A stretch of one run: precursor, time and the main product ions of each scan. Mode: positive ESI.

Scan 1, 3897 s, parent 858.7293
184.0112, 100 | 185.1104, 3 | 282.9622, 16 | 510.5582, 2 | 535.4724, 4 | 536.5436, 6 | 537.5275, 4 | 561.5160, 5 | 573.6115, 3 | 575.5828, 2 | 577.5761, 6 | 594.5854, 3 | 599.5197, 7 | 601.6356, 2 | 602.5678, 3 | 613.5788, 2 | 673.5781, 9 | 675.6957, 2 | 696.7130, 3 | 717.7228, 29 | 771.5615, 5 | 799.7134, 4 | 823.8242, 2 | 840.1418, 2 | 840.8044, 8 | 841.7456, 19

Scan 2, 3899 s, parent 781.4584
95.0854, 8 | 97.1012, 3 | 109.1010, 3 | 121.1014, 2 | 123.1165, 4 | 125.0002, 2 | 135.1169, 2 | 137.1322, 3 | 146.9813, 21 | 184.0730, 100 | 185.0770, 8 | 197.0804, 11 | 283.2623, 4 | 340.0020, 4 | 510.4641, 2 | 535.4778, 3 | 575.4974, 4 | 597.4837, 7 | 598.4885, 7

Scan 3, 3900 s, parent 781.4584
184.0701, 18 | 339.9386, 12 | 389.4028, 47 | 390.3461, 12 | 392.3088, 26 | 393.2981, 17 | 407.4045, 100 | 420.3484, 13 | 481.5617, 35 | 482.4802, 33 | 495.4762, 20 | 496.5222, 31 | 507.4637, 35 | 508.4786, 40 | 509.5140, 56 | 510.5314, 85 | 521.5039, 32 | 522.5246, 38 | 524.6340, 13 | 535.5022, 62 | 536.5246, 92 | 537.5280, 11 | 538.5564, 16 | 549.5366, 16 | 550.5134, 39 | 563.6328, 14 | 564.6140, 33 | 578.6401, 19 | 598.6061, 11 | 627.6490, 15 | 640.6130, 28 | 656.7684, 17 | 721.5837, 48 | 722.5505, 48 | 763.7026, 32 | 764.6654, 55

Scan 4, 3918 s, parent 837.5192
184.0772, 4 | 340.0094, 11 | 445.5003, 53 | 463.4979, 100 | 537.5433, 4 | 563.6049, 4 | 564.5634, 3 | 565.6260, 4 | 566.5956, 3 | 577.6019, 3 | 651.6548, 4 | 652.5923, 20 | 777.7567, 4 | 778.7081, 13 | 820.3888, 13

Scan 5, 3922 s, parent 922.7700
293.2309, 3 | 294.2033, 3 | 311.1850, 5 | 312.2267, 5 | 313.2114, 3 | 575.5524, 35 | 576.5477, 100 | 577.5529, 95 | 578.5498, 3 | 603.6532, 2 | 621.5252, 3 | 622.5472, 10 | 623.5475, 14 | 625.6244, 3 | 649.5731, 6 | 650.5809, 11 | 651.5677, 17 | 863.7227, 7 | 887.7899, 5 | 904.9536, 4 | 905.8230, 77

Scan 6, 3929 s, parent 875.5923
319.3632, 2 | 321.9076, 10 | 351.2420, 3 | 352.2196, 3 | 501.5729, 77 | 519.5422, 100 | 543.4933, 3 | 545.5187, 5 | 546.4702, 9 | 547.5602, 3 | 571.5278, 2 | 575.5707, 6 | 576.5363, 10 | 577.6657, 3 | 578.6755, 5 | 593.4921, 6 | 595.6415, 4 | 597.5554, 5 | 601.6538, 2 | 602.6076, 4 | 603.6600, 3 | 604.6059, 4 | 617.5950, 6 | 618.5814, 16 | 619.5845, 8 | 621.5508, 6 | 623.5287, 2 | 645.6047, 5 | 646.5431, 16 | 647.6127, 7 | 690.8154, 6 | 857.8484, 4 | 858.7319, 15

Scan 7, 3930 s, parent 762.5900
184.0223, 100 | 185.0250, 20 | 186.0283, 9 | 577.5657, 57 | 621.6986, 4 | 744.8453, 2

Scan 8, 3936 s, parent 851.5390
184.1015, 5 | 311.2523, 7 | 340.0020, 11 | 459.4835, 61 | 476.8646, 5 | 477.5078, 100 | 523.5047, 15 | 549.5388, 16 | 550.5234, 24 | 551.5357, 69 | 552.5292, 38 | 563.5940, 5 | 564.6088, 4 | 569.5234, 4 | 576.5663, 7 | 577.5583, 77 | 578.5450, 58 | 579.5666, 29 | 580.5549, 12 | 591.5604, 6 | 593.5709, 6 | 594.5840, 14 | 595.5392, 8 | 596.4797, 5 | 597.5573, 7 | 605.5965, 14 | 606.6847, 5 | 622.6158, 5 | 623.6926, 4 | 652.5407, 13 | 710.6478, 7 | 791.6207, 12 | 792.7526, 9 | 816.5772, 10 | 833.5645, 38 | 834.6915, 27

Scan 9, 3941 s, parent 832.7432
184.0138, 46 | 282.9869, 4 | 313.3280, 4 | 521.5559, 6 | 523.5748, 22 | 533.4843, 39 | 535.5097, 61 | 537.5968, 4 | 545.4971, 4 | 547.4985, 47 | 549.5233, 27 | 559.5186, 49 | 561.5251, 100 | 563.5243, 21 | 573.5085, 27 | 575.5524, 68 | 576.5001, 3 | 577.5769, 27 | 587.5692, 41 | 589.0507, 3 | 589.6760, 15 | 591.6582, 3 | 601.6154, 5 | 603.5667, 7 | 615.6896, 3 | 633.7435, 4 | 647.6779, 3 | 649.6470, 3 | 691.7913, 7 | 706.5389, 9 | 745.5388, 9 | 773.5726, 15 | 774.5754, 5 | 797.7461, 15 | 814.7679, 3 | 815.7841, 83

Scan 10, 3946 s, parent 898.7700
313.2503, 3 | 314.2999, 3 | 549.5506, 9 | 550.5385, 25 | 551.5480, 22 | 575.5964, 6 | 576.5605, 18 | 577.5594, 18 | 597.5327, 4 | 598.5535, 12 | 599.5532, 13 | 601.5541, 2 | 624.5916, 6 | 625.5764, 11 | 626.5853, 7 | 627.5997, 12 | 651.5880, 2 | 652.6106, 9 | 653.6002, 14 | 863.8247, 5 | 880.9830, 4 | 881.8240, 100 | 882.5005, 4

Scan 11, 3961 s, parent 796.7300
184.0143, 6 | 459.2702, 7 | 495.4711, 19 | 496.4857, 56 | 497.4793, 49 | 521.4809, 15 | 522.5207, 42 | 523.5051, 65 | 524.5162, 29 | 525.5081, 31 | 537.5146, 4 | 549.5505, 21 | 550.5347, 81 | 551.5239, 100 | 552.1943, 4 | 577.6234, 5 | 578.5694, 19 | 579.5894, 31 | 655.6092, 4 | 737.5676, 5 | 779.7361, 23

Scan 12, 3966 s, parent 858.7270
184.0126, 87 | 185.0209, 3 | 261.2408, 3 | 283.0069, 18 | 509.5806, 3 | 521.5696, 2 | 535.5647, 11 | 537.5216, 8 | 549.5361, 14 | 559.4854, 19 | 561.6094, 18 | 563.6027, 24 | 571.5521, 2 | 573.5294, 20 | 575.5661, 10 | 577.5592, 100 | 585.5640, 25 | 587.5894, 19 | 589.5545, 21 | 591.5889, 3 | 594.5847, 3 | 599.4533, 18 | 601.5686, 18 | 602.6068, 4 | 603.5720, 17 | 613.5784, 8 | 615.6620, 3 | 673.6412, 8 | 717.7402, 13 | 771.6522, 8 | 772.6292, 4 | 799.3505, 4 | 823.8625, 16 | 828.9515, 3 | 840.0632, 4 | 841.7177, 98

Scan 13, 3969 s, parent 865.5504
340.0107, 12 | 473.5438, 60 | 491.5380, 100 | 848.4733, 10

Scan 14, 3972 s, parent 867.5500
340.0742, 14 | 341.0798, 5 | 341.9880, 9 | 473.5498, 55 | 474.5494, 37 | 475.5566, 66 | 491.5325, 83 | 492.5585, 55 | 493.5421, 100 | 494.1675, 4 | 585.6343, 3 | 782.6559, 17 | 807.7705, 5 | 808.8036, 6 | 849.6958, 10 | 850.6427, 23

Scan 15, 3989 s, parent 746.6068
184.0410, 100 | 185.0898, 2 | 463.3099, 3 | 605.5793, 86 | 606.3764, 3 | 623.5690, 2 | 703.4918, 16 | 728.7156, 4 | 729.8256, 3

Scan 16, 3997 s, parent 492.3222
419.2896, 2 | 431.4879, 2 | 435.4273, 6 | 436.3253, 17 | 474.5316, 19 | 475.3467, 100

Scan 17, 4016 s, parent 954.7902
351.2617, 7 | 352.2895, 5 | 603.6015, 3 | 604.6366, 4 | 607.7690, 2 | 609.5665, 56 | 611.7038, 2 | 621.6457, 2 | 623.6302, 3 | 625.5742, 45 | 626.5750, 67 | 627.6658, 4 | 645.5515, 3 | 646.6315, 4 | 647.7075, 2 | 648.6636, 4 | 649.5599, 4 | 650.6115, 10 | 651.6668, 2 | 670.5635, 5 | 671.5715, 48 | 672.5775, 100 | 673.6090, 7 | 674.6234, 3 | 695.6131, 3 | 697.5715, 40 | 698.5823, 9 | 847.5519, 2 | 937.0250, 8 | 937.8439, 43

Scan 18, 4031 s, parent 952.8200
313.2125, 2 | 340.3227, 2 | 603.5823, 8 | 604.5815, 25 | 605.5745, 24 | 651.6035, 7 | 652.5933, 29 | 653.5920, 39 | 917.8480, 5 | 934.9886, 3 | 935.8582, 100

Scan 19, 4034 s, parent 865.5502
339.9733, 13 | 463.2827, 2 | 473.5328, 63 | 491.5508, 100 | 509.3165, 4 | 535.7496, 3 | 552.6541, 3 | 565.6647, 4 | 566.5618, 6 | 571.5682, 2 | 577.6683, 2 | 578.5518, 3 | 583.5493, 10 | 585.6146, 10 | 591.6584, 3 | 592.6588, 5 | 597.6232, 8 | 599.6443, 2 | 605.4189, 2 | 608.6556, 2 | 609.5560, 13 | 611.6918, 4 | 623.5798, 4 | 734.6631, 3 | 806.7019, 9 | 846.7590, 3 | 847.6473, 11 | 848.6232, 15

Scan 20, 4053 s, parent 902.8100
575.5627, 2 | 576.5620, 3 | 577.5371, 4 | 578.5977, 3 | 579.5770, 4 | 580.6110, 2 | 601.5690, 22 | 602.5863, 73 | 603.5867, 100 | 604.5811, 31 | 605.6049, 36 | 628.5564, 2 | 629.5920, 2 | 630.6801, 3 | 631.6984, 4 | 647.6306, 3 | 867.8545, 12 | 884.9962, 2 | 885.8629, 100

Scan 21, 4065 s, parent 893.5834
339.9623, 10 | 501.5730, 69 | 519.5609, 100 | 637.6666, 2 | 876.0130, 3 | 876.6543, 5

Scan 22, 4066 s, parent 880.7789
311.2193, 3 | 535.5612, 57 | 571.5959, 3 | 572.5691, 2 | 575.5449, 8 | 576.6381, 8 | 577.5891, 6 | 578.5881, 5 | 579.6432, 4 | 596.5674, 2 | 597.5412, 100 | 598.5349, 77 | 599.5476, 65 | 600.5599, 43 | 601.5965, 9 | 602.6159, 5 | 603.6306, 2 | 604.6257, 2 | 607.6923, 2 | 609.6078, 8 | 621.6086, 6 | 623.5656, 72 | 624.5538, 59 | 625.5692, 26 | 626.5710, 17 | 821.7126, 6 | 863.8295, 27

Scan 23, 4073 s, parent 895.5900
340.0375, 12 | 341.0624, 5 | 342.0460, 7 | 501.5514, 54 | 502.5668, 32 | 503.5591, 73 | 519.5596, 70 | 520.5726, 55 | 521.5783, 100 | 549.6634, 2 | 565.6155, 4 | 611.4142, 3 | 612.5805, 9 | 613.5610, 7 | 625.5368, 3 | 626.6434, 4 | 627.6770, 3 | 635.6110, 4 | 638.7162, 2 | 639.6194, 5 | 810.6812, 3 | 835.6689, 2 | 877.9370, 12 | 878.6991, 16

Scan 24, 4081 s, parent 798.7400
459.2553, 2 | 460.2719, 3 | 496.4920, 6 | 497.4857, 5 | 523.5226, 26 | 524.5212, 88 | 525.5200, 100 | 551.5665, 14 | 552.5569, 50 | 553.5467, 67 | 581.5557, 2

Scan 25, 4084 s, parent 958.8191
287.1369, 5 | 597.5560, 4 | 598.6605, 4 | 604.6770, 3 | 609.3757, 3 | 611.6004, 46 | 613.6846, 14 | 623.6941, 4 | 624.6576, 4 | 625.6396, 23 | 626.5778, 38 | 627.6686, 5 | 628.5449, 3 | 629.6250, 6 | 630.5715, 4 | 647.7093, 4 | 648.5121, 3 | 652.6476, 8 | 653.5439, 5 | 654.7541, 3 | 672.5970, 3 | 673.7500, 5 | 674.6204, 9 | 675.6364, 34 | 676.6102, 100 | 677.6760, 5 | 678.6348, 7 | 699.6203, 5 | 701.6959, 5 | 703.7222, 4 | 704.8833, 4 | 822.7946, 5 | 873.8375, 3 | 923.7650, 6 | 940.9850, 16 | 941.9154, 73

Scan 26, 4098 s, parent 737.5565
181.2294, 2 | 185.1349, 6 | 186.1193, 6 | 263.3032, 44 | 265.1659, 3 | 283.2646, 2 | 339.3884, 2 | 368.0635, 3 | 448.8835, 3 | 455.3617, 5 | 457.3602, 5 | 475.3854, 18 | 519.3058, 4 | 552.6677, 3 | 569.5137, 2 | 583.5369, 6 | 601.5096, 11 | 602.7073, 7 | 606.5486, 3 | 613.6365, 3 | 625.5291, 3 | 631.6744, 3 | 639.5936, 4 | 663.5763, 3 | 664.6002, 2 | 677.7235, 5 | 681.5723, 2 | 684.9474, 4 | 695.7199, 4 | 704.6257, 16 | 705.4803, 5 | 706.5955, 2 | 709.8102, 2 | 719.7238, 100 | 720.8177, 17 | 728.7280, 3

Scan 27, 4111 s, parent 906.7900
283.1655, 3 | 551.6799, 3 | 552.5551, 5 | 573.4982, 23 | 574.5228, 38 | 576.5621, 3 | 577.6218, 4 | 578.5465, 3 | 599.5215, 14 | 600.5641, 22 | 601.5873, 3 | 602.5221, 4 | 604.6172, 13 | 605.5678, 37 | 606.5797, 45 | 607.5938, 36 | 621.6285, 11 | 622.5465, 20 | 623.5891, 27 | 624.5244, 27 | 625.6130, 8 | 626.5944, 7 | 627.7064, 5 | 628.5729, 16 | 633.6331, 4 | 635.7139, 3 | 647.6868, 5 | 649.6188, 98 | 650.5668, 100 | 651.5654, 4 | 652.6705, 4 | 678.5683, 9 | 821.5648, 5 | 847.6182, 5 | 888.9297, 5 | 889.8782, 30

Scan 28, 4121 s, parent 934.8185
197.9401, 22 | 283.0187, 78 | 286.9900, 100 | 348.2170, 21 | 377.3871, 23 | 502.7746, 21 | 523.1802, 18 | 630.5413, 26 | 651.5253, 26 | 771.7442, 19 | 793.4211, 20 | 798.0703, 17 | 798.1189, 16 | 906.6208, 24

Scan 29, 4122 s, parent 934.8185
283.1431, 22 | 286.9962, 18 | 311.3532, 7 | 549.5759, 5 | 587.7327, 7 | 589.6552, 45 | 601.6788, 7 | 603.5790, 5 | 604.6313, 11 | 605.6713, 10 | 606.7702, 7 | 623.6495, 9 | 624.7224, 18 | 625.7512, 12 | 626.6006, 33 | 627.7492, 7 | 628.6929, 11 | 629.6768, 21 | 630.7048, 16 | 635.5936, 8 | 648.6144, 10 | 649.6693, 30 | 650.6547, 35 | 651.7219, 55 | 652.7054, 80 | 653.7045, 8 | 654.6630, 5 | 655.6875, 6 | 674.5276, 65 | 675.6469, 16 | 676.6070, 9 | 677.6160, 12 | 678.8304, 10 | 824.7581, 5 | 916.8966, 14 | 917.9182, 100

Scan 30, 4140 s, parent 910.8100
283.0018, 18 | 284.1041, 3 | 287.2349, 4 | 313.3080, 14 | 314.2466, 9 | 369.2378, 5 | 370.2614, 3 | 564.7307, 4 | 565.6923, 4 | 579.6006, 16 | 580.6733, 28 | 605.6473, 3 | 606.6454, 4 | 625.5997, 18 | 626.5730, 32 | 627.5897, 19 | 628.6006, 23 | 649.7338, 20 | 650.5886, 100 | 651.6933, 7 | 652.6251, 2 | 653.5934, 11 | 654.6503, 25 | 892.8254, 25 | 893.7834, 12

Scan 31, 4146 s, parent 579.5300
121.0553, 5 | 123.0650, 11 | 125.0941, 4 | 135.0719, 12 | 136.0393, 4 | 137.0541, 14 | 139.1301, 4 | 149.1069, 8 | 150.0744, 5 | 151.1050, 11 | 152.0979, 5 | 153.1862, 4 | 163.1097, 6 | 165.1398, 10 | 166.1161, 6 | 179.1905, 5 | 221.1869, 7 | 237.2502, 5 | 238.2404, 6 | 239.1938, 82 | 240.2058, 52 | 241.2071, 16 | 247.1983, 18 | 248.2277, 25 | 249.2632, 12 | 265.2292, 73 | 266.2372, 100 | 267.2530, 57 | 313.2690, 10 | 314.2690, 16 | 315.2831, 9 | 321.2802, 10 | 322.2740, 26 | 323.2727, 11 | 504.5637, 13 | 505.5368, 14

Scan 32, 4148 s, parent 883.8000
212.0881, 25 | 218.2532, 26 | 252.9223, 26 | 269.2260, 31 | 431.2628, 29 | 531.6273, 30 | 553.0818, 31 | 558.6800, 27 | 571.6953, 27 | 578.5192, 98 | 579.5291, 70 | 583.6160, 29 | 599.5043, 36 | 600.5085, 81 | 601.1040, 28 | 601.5038, 100 | 835.8214, 28

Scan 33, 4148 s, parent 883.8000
240.2510, 3 | 283.0075, 2 | 287.2090, 3 | 311.2342, 5 | 537.5762, 61 | 538.5856, 100 | 577.6729, 4 | 578.5900, 10 | 579.5684, 11 | 597.7031, 5 | 598.5668, 16 | 599.5739, 48 | 600.5584, 100 | 601.5717, 50 | 602.6481, 5 | 604.6816, 4 | 605.6490, 3 | 609.5873, 7 | 610.6514, 17 | 623.5369, 5 | 624.5726, 5 | 625.5773, 33 | 626.5859, 87 | 627.5916, 35 | 628.6058, 11 | 629.6506, 5 | 865.8913, 4 | 866.8702, 65

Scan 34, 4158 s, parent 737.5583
184.0683, 11 | 186.1069, 19 | 211.1290, 14 | 298.2493, 11 | 301.3023, 22 | 376.3811, 11 | 401.2844, 15 | 419.7653, 16 | 426.3984, 12 | 455.3814, 26 | 464.4617, 19 | 465.5527, 13 | 468.3367, 14 | 473.3318, 27 | 475.3971, 54 | 481.5403, 14 | 497.5162, 13 | 519.3620, 17 | 583.7883, 25 | 591.6232, 23 | 601.4466, 40 | 602.8923, 11 | 604.6077, 13 | 613.8486, 28 | 625.5100, 13 | 663.5988, 32 | 676.6219, 29 | 677.7353, 15 | 681.8054, 11 | 691.9178, 14 | 695.1951, 16 | 700.7524, 17 | 705.6284, 14 | 719.7272, 100 | 720.4791, 35 | 729.4788, 23

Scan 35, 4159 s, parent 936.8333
283.0506, 23 | 286.9929, 7 | 293.1701, 7 | 313.2176, 9 | 339.3100, 12 | 571.8607, 7 | 579.8427, 10 | 589.6379, 31 | 591.8105, 12 | 603.6503, 9 | 605.7709, 17 | 606.7572, 23 | 625.6820, 11 | 627.5032, 8 | 628.6326, 8 | 629.9767, 13 | 630.8370, 9 | 633.8680, 8 | 637.6875, 8 | 649.6367, 6 | 650.5617, 8 | 651.6531, 60 | 652.6773, 36 | 653.6107, 46 | 654.6332, 66 | 674.7209, 7 | 675.7216, 19 | 676.6456, 75 | 677.6255, 22 | 678.7056, 14 | 679.7109, 8 | 680.6291, 10 | 826.7664, 7 | 902.0280, 6 | 919.0374, 31 | 919.9578, 100

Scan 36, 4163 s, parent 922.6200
339.9633, 11 | 341.0968, 2 | 432.5095, 2 | 529.6120, 19 | 530.6093, 79 | 547.5873, 26 | 548.6049, 100 | 577.5830, 6 | 603.5868, 3 | 611.6550, 8 | 612.5901, 3 | 617.6382, 4 | 618.5778, 3 | 625.5744, 23 | 626.6401, 15 | 639.6327, 45 | 640.5594, 33 | 653.6398, 5 | 654.7251, 3 | 866.8423, 2 | 904.2505, 3 | 905.5466, 18

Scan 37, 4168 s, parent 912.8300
283.0056, 25 | 284.1579, 4 | 290.2444, 4 | 341.3782, 3 | 345.3831, 3 | 553.6768, 4 | 554.6146, 10 | 563.6494, 5 | 564.6734, 11 | 565.7025, 8 | 571.7131, 4 | 572.7632, 5 | 591.6859, 9 | 592.6027, 4 | 605.7256, 9 | 606.7744, 11 | 609.6073, 4 | 613.7019, 6 | 627.6243, 43 | 628.6035, 100 | 629.6867, 14 | 630.6190, 30 | 631.6784, 8 | 650.6168, 7 | 651.6378, 15 | 652.6316, 87 | 653.7578, 6 | 654.6931, 3 | 655.9775, 9 | 656.7740, 23 | 786.8788, 5 | 800.8630, 6 | 813.9637, 3 | 814.8313, 4 | 894.9050, 85 | 895.9245, 64

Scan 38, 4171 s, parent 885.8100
282.9759, 3 | 537.5887, 21 | 538.5986, 31 | 563.5954, 3 | 564.5875, 5 | 579.6176, 2 | 601.5817, 9 | 603.5308, 4 | 611.5949, 8 | 612.5976, 17 | 625.5907, 7 | 626.5928, 6 | 627.6421, 2 | 628.6074, 4 | 629.6420, 5 | 867.8469, 7 | 868.8622, 100 | 869.6061, 3 | 885.7987, 4

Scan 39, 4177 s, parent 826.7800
523.5409, 5 | 524.5427, 14 | 525.5469, 14 | 551.6020, 28 | 552.5853, 99 | 553.5385, 100 | 554.1938, 5 | 579.6161, 3 | 580.6025, 11 | 581.5899, 14 | 627.5797, 2

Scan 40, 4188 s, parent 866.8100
538.6197, 2 | 551.5955, 8 | 552.5448, 17 | 553.5576, 20 | 563.5812, 8 | 564.5541, 31 | 565.5605, 47 | 566.5869, 55 | 567.5841, 59 | 577.5603, 13 | 578.5759, 50 | 579.5792, 65 | 580.5675, 16 | 581.5739, 17 | 591.5934, 22 | 592.5940, 74 | 593.5941, 100 | 594.6268, 2 | 606.6265, 9 | 607.6331, 14 | 620.6072, 3 | 621.6588, 2 | 849.8312, 21 | 866.8204, 33

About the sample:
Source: Homo sapiens
MS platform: LTQ Orbitrap Velos
Preparation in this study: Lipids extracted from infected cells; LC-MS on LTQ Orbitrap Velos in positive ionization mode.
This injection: method: lipidomics, positive ionization, LTQ Orbitrap Velos; material: cells; time: 12 h post-infection; dose: MOI 5; strain: 2B4; treatment: icSARS-CoV delta ORF6 mutant infection
Study: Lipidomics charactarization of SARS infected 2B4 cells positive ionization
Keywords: proteomics
Accession: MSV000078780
